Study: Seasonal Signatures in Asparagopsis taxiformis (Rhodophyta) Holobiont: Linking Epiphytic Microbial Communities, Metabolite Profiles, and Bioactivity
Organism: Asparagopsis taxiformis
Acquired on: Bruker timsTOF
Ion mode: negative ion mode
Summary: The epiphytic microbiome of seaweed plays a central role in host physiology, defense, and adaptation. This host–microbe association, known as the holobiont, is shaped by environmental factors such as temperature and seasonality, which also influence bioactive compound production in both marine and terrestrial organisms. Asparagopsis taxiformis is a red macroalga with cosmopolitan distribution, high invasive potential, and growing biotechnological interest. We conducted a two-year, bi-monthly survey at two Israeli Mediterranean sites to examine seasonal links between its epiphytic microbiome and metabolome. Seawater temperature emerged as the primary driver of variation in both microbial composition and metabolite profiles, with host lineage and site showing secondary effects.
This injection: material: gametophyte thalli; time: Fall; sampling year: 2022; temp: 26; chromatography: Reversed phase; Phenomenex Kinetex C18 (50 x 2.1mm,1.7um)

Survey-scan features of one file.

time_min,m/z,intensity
8.98,345.073,4.9e3
8.98,729.625,3.9e3
8.98,313.192,3.5e3
8.98,711.422,2.9e3
8.98,373.203,2.4e3
9.00,337.237,5.2e3
9.00,663.507,4.0e3
9.00,465.225,1.8e3
9.00,621.404,1.8e3
9.03,507.369,1.9e3
9.03,468.234,1.6e3
9.03,677.275,1.5e3
9.05,739.229,1.7e3
9.07,487.192,2.7e3
9.07,411.170,1.9e3
9.10,658.278,4.9e3
9.10,676.272,4.4e3
9.10,410.266,2.4e3
9.12,886.867,4.5e3
9.12,672.293,3.4e3
9.12,922.843,2.5e3
9.12,613.173,1.6e3
9.15,423.028,1.6e3
9.17,331.057,4.9e3
9.17,357.072,4.8e3
9.17,477.359,4.1e3
9.17,778.936,3.0e3
9.20,611.545,4.4e3
9.20,260.842,1.4e3
9.23,496.283,1.8e3
9.26,730.960,5.1e3
9.26,680.319,5.0e3
9.26,766.937,4.0e3
9.26,928.792,3.6e3
9.26,858.873,3.4e3
9.26,415.163,2.4e3
9.26,776.966,2.2e3
9.26,555.210,1.7e3
9.26,812.885,1.4e3
9.29,516.289,4.0e3
